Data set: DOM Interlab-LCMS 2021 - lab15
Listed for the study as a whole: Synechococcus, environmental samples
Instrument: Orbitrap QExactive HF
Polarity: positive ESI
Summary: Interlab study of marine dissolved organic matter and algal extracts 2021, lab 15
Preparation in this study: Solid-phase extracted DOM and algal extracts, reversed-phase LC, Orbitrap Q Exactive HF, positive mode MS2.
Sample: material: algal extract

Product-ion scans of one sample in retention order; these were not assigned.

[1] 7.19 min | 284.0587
MZ:53.0490 abundance:5
MZ:127.9140 abundance:6
MZ:171.1827 abundance:7
MZ:226.1807 abundance:10
MZ:240.1728 abundance:12
MZ:243.0314 abundance:9
MZ:261.0423 abundance:100
MZ:266.1936 abundance:6
MZ:266.2115 abundance:14
MZ:284.0584 abundance:8

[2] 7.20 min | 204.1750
MZ:139.9823 abundance:2
MZ:144.0810 abundance:1
MZ:162.0915 abundance:1
MZ:176.0706 abundance:1
MZ:176.1071 abundance:1
MZ:189.1149 abundance:1
MZ:204.1749 abundance:100

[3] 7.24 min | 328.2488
MZ:86.0970 abundance:16
MZ:139.1114 abundance:5
MZ:153.1275 abundance:17
MZ:154.1224 abundance:6
MZ:158.1179 abundance:22
MZ:170.1538 abundance:8
MZ:172.1328 abundance:5
MZ:180.1378 abundance:9
MZ:182.1533 abundance:9
MZ:184.1325 abundance:8
MZ:215.1422 abundance:9
MZ:224.1632 abundance:5
MZ:225.1488 abundance:29
MZ:250.2162 abundance:5
MZ:252.1958 abundance:44
MZ:268.2276 abundance:17
MZ:270.2062 abundance:97
MZ:292.2259 abundance:10
MZ:303.3427 abundance:6
MZ:310.1786 abundance:10
MZ:310.2375 abundance:34
MZ:328.2453 abundance:100

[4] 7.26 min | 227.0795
MZ:73.0766 abundance:1
MZ:81.0704 abundance:1
MZ:97.1015 abundance:1
MZ:107.0860 abundance:1
MZ:125.0964 abundance:2
MZ:143.0857 abundance:1
MZ:157.1012 abundance:1
MZ:167.0864 abundance:1
MZ:183.0816 abundance:1
MZ:185.0961 abundance:2
MZ:189.1121 abundance:1
MZ:199.0758 abundance:1
MZ:199.1116 abundance:3
MZ:209.0962 abundance:2
MZ:209.1326 abundance:1
MZ:227.0795 abundance:100

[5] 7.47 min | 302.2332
MZ:80.9279 abundance:15
MZ:106.8788 abundance:14
MZ:130.1229 abundance:100
MZ:151.9926 abundance:15
MZ:174.2265 abundance:18
MZ:202.0842 abundance:19
MZ:243.9051 abundance:17
MZ:279.0828 abundance:52
MZ:284.1636 abundance:58
MZ:284.2010 abundance:46
MZ:302.2306 abundance:22

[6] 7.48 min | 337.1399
MZ:83.0626 abundance:22
MZ:117.1236 abundance:26
MZ:198.9143 abundance:27
MZ:220.1425 abundance:70
MZ:220.8635 abundance:22
MZ:248.9366 abundance:25
MZ:249.1462 abundance:49
MZ:283.1346 abundance:27
MZ:303.3426 abundance:100
MZ:305.1458 abundance:25
MZ:319.1524 abundance:39
MZ:319.2080 abundance:79
MZ:319.2369 abundance:33

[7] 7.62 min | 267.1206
MZ:125.1297 abundance:1
MZ:173.8769 abundance:1
MZ:190.2405 abundance:1
MZ:207.1492 abundance:1
MZ:221.2014 abundance:1
MZ:235.1440 abundance:11
MZ:235.1812 abundance:1
MZ:239.1061 abundance:1
MZ:239.1435 abundance:1
MZ:244.0526 abundance:1
MZ:244.0845 abundance:2
MZ:249.1267 abundance:1
MZ:249.1605 abundance:1
MZ:249.1959 abundance:5
MZ:264.3091 abundance:1
MZ:267.1208 abundance:100

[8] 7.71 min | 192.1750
MZ:160.0757 abundance:4
MZ:164.1070 abundance:1
MZ:169.0347 abundance:1
MZ:192.1749 abundance:100

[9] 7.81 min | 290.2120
MZ:55.9377 abundance:1
MZ:58.9436 abundance:1
MZ:65.9026 abundance:1
MZ:167.2106 abundance:1
MZ:205.1699 abundance:1
MZ:220.2373 abundance:2
MZ:230.1171 abundance:1
MZ:258.1123 abundance:2
MZ:262.1807 abundance:1
MZ:267.0573 abundance:1
MZ:272.1643 abundance:3
MZ:272.2000 abundance:4
MZ:290.2108 abundance:100

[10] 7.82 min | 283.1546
MZ:69.9083 abundance:21
MZ:92.9706 abundance:20
MZ:105.9368 abundance:23
MZ:141.8757 abundance:24
MZ:143.0376 abundance:23
MZ:147.9619 abundance:24
MZ:159.0809 abundance:24
MZ:163.1118 abundance:29
MZ:173.0965 abundance:56
MZ:180.7774 abundance:22
MZ:208.0879 abundance:20
MZ:223.1123 abundance:27
MZ:237.1024 abundance:27
MZ:241.0853 abundance:24
MZ:251.1761 abundance:32
MZ:255.1137 abundance:28
MZ:255.1392 abundance:33
MZ:265.1910 abundance:50
MZ:265.2281 abundance:75
MZ:283.1504 abundance:100

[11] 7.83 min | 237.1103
MZ:65.9530 abundance:1
MZ:81.0705 abundance:1
MZ:82.9001 abundance:1
MZ:99.0447 abundance:1
MZ:109.0652 abundance:2
MZ:153.9750 abundance:1
MZ:159.0807 abundance:1
MZ:177.0916 abundance:1
MZ:178.1227 abundance:1
MZ:191.1072 abundance:1
MZ:195.1172 abundance:1
MZ:199.9079 abundance:1
MZ:209.0969 abundance:1
MZ:214.0157 abundance:1
MZ:219.1025 abundance:1
MZ:219.1386 abundance:1
MZ:219.1496 abundance:2
MZ:219.1856 abundance:1
MZ:220.1699 abundance:1
MZ:225.2149 abundance:1
MZ:226.8721 abundance:1
MZ:237.1102 abundance:100

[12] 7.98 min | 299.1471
MZ:74.8963 abundance:1
MZ:75.0260 abundance:1
MZ:99.0919 abundance:1
MZ:161.9290 abundance:1
MZ:219.7841 abundance:3
MZ:239.1071 abundance:1
MZ:253.2273 abundance:1
MZ:257.1289 abundance:1
MZ:281.0520 abundance:2
MZ:283.0306 abundance:3
MZ:299.1466 abundance:100
